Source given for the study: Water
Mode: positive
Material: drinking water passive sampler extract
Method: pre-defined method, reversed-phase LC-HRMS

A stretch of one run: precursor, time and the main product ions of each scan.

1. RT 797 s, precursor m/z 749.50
major | 133.085, 164.984, 179.000, 184.073, 249.077, 249.081, 263.093, 263.098, 283.261, 601.478, 601.486, 601.501, 602.479, 602.484, 602.495, 603.479, 603.487
moderate | 89.059, 164.989, 177.109, 177.112, 179.008, 180.002, 180.004, 180.998, 184.080, 250.079, 250.083, 283.266, 355.068, 373.293, 374.296, 601.461, 601.513, 602.502, 603.469

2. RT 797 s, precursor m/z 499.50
major | 71.086, 81.069, 83.085, 89.059, 101.060, 107.085, 109.064, 109.101, 121.102, 123.081, 123.116, 133.101, 135.081, 135.116, 137.097, 145.102, 147.080, 147.116, 149.023, 149.095, 149.098, 151.074, 159.117, 163.075, 163.110, 163.112, 165.091, 173.095, 173.097, 173.131, 175.075, 175.110, 177.091, 199.148, 203.106, 217.121

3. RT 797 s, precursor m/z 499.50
major | 71.086, 83.049, 89.059, 101.058, 101.061, 121.102, 123.081, 133.102, 135.080, 135.117, 137.095, 145.103, 147.081, 147.117, 149.022, 149.095, 151.111, 157.101, 159.118, 161.095, 161.097, 165.090, 165.093, 171.119, 173.095, 173.131, 175.077, 175.112, 177.091, 187.111, 189.126, 201.091, 203.107, 215.104, 217.123, 229.124

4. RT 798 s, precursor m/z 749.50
major | 133.084, 164.984, 179.000, 184.074, 249.078, 263.094, 283.260, 601.484, 602.488, 603.492
moderate | 89.061, 117.092, 121.014, 155.069, 175.133, 177.109, 179.106, 179.998, 180.999, 281.052, 373.292, 604.480, 625.580

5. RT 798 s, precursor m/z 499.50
major | 83.085, 89.059, 95.085, 109.065, 109.101, 121.100, 121.102, 123.080, 133.099, 133.101, 135.080, 135.083, 135.116, 145.102, 147.080, 147.116, 149.023, 149.026, 149.097, 159.115, 161.095, 163.075, 165.088, 165.092, 165.094, 173.095, 173.098, 175.110, 177.092, 177.127, 191.108, 201.127, 203.107, 205.126, 215.107, 231.136

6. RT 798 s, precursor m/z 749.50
major | 164.984, 178.999, 184.074, 249.076, 263.094, 601.482, 602.493
moderate | 89.059, 133.086, 155.071, 175.135, 177.112, 180.000, 180.999, 194.995, 283.265, 373.294, 417.265, 431.188, 602.533, 603.503, 609.254

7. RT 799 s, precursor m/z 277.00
major | 67.054, 79.054, 81.069, 81.071, 91.054, 93.069, 95.086, 105.069, 107.085, 119.084, 129.069, 131.085, 131.087, 133.101, 135.079, 143.086, 145.102, 145.105, 147.117, 149.022, 155.084, 157.101, 159.115, 159.118, 161.096, 161.132, 169.101, 171.118, 173.096, 173.132, 185.094, 185.097, 185.131, 185.134, 201.046, 255.137

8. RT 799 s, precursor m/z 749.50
major | 164.985, 179.000, 184.072, 249.081, 263.097, 601.484, 602.485, 603.480, 603.495
moderate | 89.059, 133.083, 155.070, 175.132, 177.110, 180.001, 180.998, 194.996, 283.261, 345.151, 373.294, 417.271, 625.580, 697.336

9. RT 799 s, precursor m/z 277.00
major | 67.054, 69.070, 81.070, 91.054, 93.070, 95.085, 105.067, 105.069, 107.085, 109.064, 119.085, 121.064, 121.100, 121.102, 128.063, 129.068, 131.085, 133.101, 143.084, 143.088, 145.101, 147.079, 147.117, 149.022, 157.101, 159.078, 159.081, 159.114, 159.117, 161.131, 169.100, 169.103, 171.115, 171.118, 173.132, 201.046

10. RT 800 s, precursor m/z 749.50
major | 164.985, 178.999, 180.001, 184.072, 249.079, 263.094, 601.481, 602.493
moderate | 89.059, 133.087, 175.133, 180.998, 185.076, 194.995, 250.082, 264.098, 265.090, 283.263, 355.074, 417.271, 603.490, 625.575, 626.581, 725.348

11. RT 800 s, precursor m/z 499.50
major | 71.085, 71.087, 81.069, 89.060, 95.085, 101.060, 107.085, 109.101, 121.101, 123.022, 133.086, 133.101, 135.080, 135.082, 135.117, 137.097, 145.102, 147.080, 147.117, 149.022, 149.095, 151.076, 157.101, 159.117, 161.095, 161.097, 161.134, 163.112, 165.090, 173.095, 177.090, 179.002, 187.112, 191.106, 215.143, 217.124

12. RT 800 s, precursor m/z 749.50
major | 164.987, 179.000, 179.006, 180.005, 184.074, 184.078, 249.079, 249.083, 263.095, 601.484, 602.483, 602.488, 603.480, 603.487, 603.495
moderate | 117.090, 133.084, 165.093, 175.132, 177.112, 179.998, 180.998, 184.080, 250.077, 263.099, 264.096, 283.261, 283.267, 355.070, 373.294, 373.298, 601.506, 602.508, 603.475, 604.493, 728.537

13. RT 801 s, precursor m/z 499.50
major | 71.085, 71.086, 81.070, 85.101, 89.059, 95.086, 101.058, 109.101, 119.086, 121.101, 123.021, 123.081, 133.085, 133.101, 135.079, 135.081, 135.117, 145.102, 147.116, 147.118, 149.023, 149.095, 159.116, 161.095, 161.132, 165.090, 165.093, 173.093, 173.097, 173.131, 187.112, 187.148, 201.127, 203.105, 217.121, 227.140

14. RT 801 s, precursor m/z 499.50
major | 71.085, 89.060, 95.086, 101.060, 107.086, 109.065, 109.102, 119.085, 119.087, 121.101, 123.021, 123.023, 123.082, 133.086, 133.100, 133.102, 135.081, 135.117, 145.102, 147.081, 147.117, 149.022, 149.026, 149.095, 149.098, 151.077, 159.118, 161.096, 163.112, 165.091, 173.132, 175.075, 179.000, 187.114, 189.126, 191.105

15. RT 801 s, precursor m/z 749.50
major | 164.985, 179.000, 184.074, 249.081, 263.095, 601.486, 602.485, 603.490
moderate | 89.058, 117.091, 121.013, 133.088, 175.131, 177.109, 179.998, 180.996, 184.089, 194.995, 264.093, 283.261, 373.298, 417.266, 604.488, 625.570

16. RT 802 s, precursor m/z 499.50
major | 71.085, 89.058, 89.061, 95.085, 101.059, 109.063, 109.102, 119.084, 123.019, 123.081, 133.063, 133.100, 135.080, 135.115, 137.059, 145.100, 147.080, 147.117, 149.023, 149.095, 159.118, 161.094, 163.076, 163.111, 165.090, 171.117, 173.095, 173.131, 175.110, 175.114, 179.000, 189.090, 189.125, 195.114, 205.121, 215.141

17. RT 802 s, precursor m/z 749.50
major | 164.985, 179.003, 184.075, 249.077, 263.093, 601.480, 602.484, 603.484
moderate | 133.085, 177.110, 180.001, 180.998, 194.993, 250.080, 264.095, 283.263, 373.295, 417.268, 604.487, 625.574, 737.370

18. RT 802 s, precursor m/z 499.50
major | 71.085, 71.087, 81.070, 89.059, 95.085, 101.060, 109.065, 109.102, 119.086, 121.101, 123.021, 123.080, 133.063, 133.086, 133.101, 135.080, 135.117, 137.094, 145.102, 147.116, 149.023, 149.026, 149.094, 149.097, 159.115, 161.095, 161.132, 163.075, 163.111, 165.090, 165.093, 173.095, 177.091, 179.002, 191.106, 213.127

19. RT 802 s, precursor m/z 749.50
major | 164.985, 179.002, 180.003, 184.072, 249.078, 601.484, 602.488
moderate | 133.084, 177.115, 179.013, 180.998, 194.994, 249.092, 250.082, 263.094, 264.101, 283.267, 373.300, 417.267, 603.487, 604.483, 619.262, 625.585

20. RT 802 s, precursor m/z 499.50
major | 71.086, 81.069, 89.059, 95.085, 101.059, 101.061, 107.085, 109.065, 109.101, 119.085, 121.101, 123.021, 123.082, 123.116, 133.086, 133.100, 135.081, 135.116, 147.116, 149.023, 149.097, 157.100, 159.118, 161.096, 163.111, 165.090, 165.093, 171.116, 173.096, 175.113, 179.002, 187.113, 191.108, 199.112, 211.112, 225.127

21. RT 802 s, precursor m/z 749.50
major | 164.985, 179.001, 184.074, 249.078, 263.094, 601.484, 602.493, 603.483
moderate | 89.059, 121.013, 133.086, 177.112, 180.000, 180.999, 194.995, 264.096, 355.063, 355.072, 373.294, 417.267, 603.510, 604.498, 611.498, 625.581

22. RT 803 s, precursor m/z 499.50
major | 71.086, 89.059, 95.085, 101.059, 101.061, 109.102, 119.086, 121.102, 123.021, 123.080, 133.100, 133.102, 135.080, 135.083, 135.116, 137.096, 145.101, 147.117, 149.022, 149.025, 149.096, 149.098, 151.075, 159.117, 161.096, 161.132, 165.090, 173.095, 175.112, 177.090, 179.001, 179.003, 187.110, 189.127, 199.110, 201.129

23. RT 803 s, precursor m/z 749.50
major | 164.985, 179.001, 180.001, 184.072, 249.078, 263.096, 601.482, 602.493, 603.493
moderate | 89.059, 117.091, 121.013, 133.085, 175.134, 177.116, 180.999, 194.995, 250.079, 264.099, 265.092, 373.292, 601.519, 602.518, 604.489, 625.576

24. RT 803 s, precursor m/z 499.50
major | 69.070, 81.070, 89.059, 95.086, 101.060, 107.085, 121.100, 121.102, 123.021, 123.080, 133.102, 135.079, 135.117, 137.097, 139.075, 145.101, 145.103, 147.115, 147.117, 149.022, 149.026, 149.095, 151.111, 159.117, 161.095, 161.099, 165.091, 173.096, 173.131, 179.002, 185.134, 187.110, 187.112, 189.125, 191.106, 217.123

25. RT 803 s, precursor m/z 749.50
major | 164.984, 179.000, 184.074, 249.079, 263.094, 263.097, 601.484, 602.483, 602.488, 602.498
moderate | 89.059, 121.014, 133.084, 177.112, 180.001, 180.007, 180.996, 181.001, 184.080, 194.994, 194.996, 264.094, 265.092, 373.292, 601.506, 601.511, 602.470, 603.477, 603.482, 603.490, 603.495, 604.483, 604.488, 611.500, 626.584, 738.550

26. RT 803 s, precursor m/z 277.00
major | 67.054, 69.069, 79.054, 81.068, 81.070, 81.073, 91.054, 93.070, 95.084, 105.070, 107.085, 107.087, 109.066, 119.085, 119.087, 121.100, 129.069, 131.085, 133.101, 143.084, 143.088, 145.099, 145.102, 147.080, 147.116, 147.119, 157.100, 157.102, 159.117, 169.100, 171.116, 173.132, 183.118, 187.111, 201.049, 217.158

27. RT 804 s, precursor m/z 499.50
major | 71.084, 89.059, 95.086, 101.059, 107.084, 109.101, 123.019, 123.021, 133.085, 133.100, 133.102, 135.079, 135.081, 135.116, 137.097, 145.101, 147.079, 147.117, 149.023, 149.094, 149.097, 159.115, 161.096, 163.110, 163.114, 165.090, 165.093, 173.094, 173.096, 173.132, 175.148, 177.090, 179.000, 189.125, 205.122, 213.127

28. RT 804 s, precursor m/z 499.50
major | 71.086, 81.070, 89.060, 95.084, 95.086, 101.059, 109.101, 121.102, 123.021, 123.023, 133.086, 133.101, 135.079, 135.117, 135.119, 145.102, 147.081, 147.116, 149.023, 149.097, 159.117, 161.131, 163.076, 163.112, 165.090, 173.132, 175.112, 175.148, 177.090, 179.000, 189.128, 201.091, 201.127, 203.106, 282.278, 283.261

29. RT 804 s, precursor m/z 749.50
major | 164.985, 179.000, 184.072, 249.078, 263.094, 601.486, 602.490
moderate | 133.086, 176.091, 177.114, 180.000, 180.996, 194.996, 250.080, 264.094, 373.298, 374.296, 417.266, 603.495, 604.488, 625.572, 738.552, 739.570

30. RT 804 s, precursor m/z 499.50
major | 69.070, 71.086, 81.069, 85.101, 89.059, 89.061, 95.086, 101.060, 109.101, 121.101, 123.018, 123.021, 123.080, 123.116, 133.086, 133.100, 133.102, 135.080, 135.082, 135.116, 137.095, 145.102, 147.117, 149.023, 149.095, 159.118, 161.097, 165.090, 171.118, 177.089, 179.000, 179.003, 187.112, 189.126, 191.107, 201.128
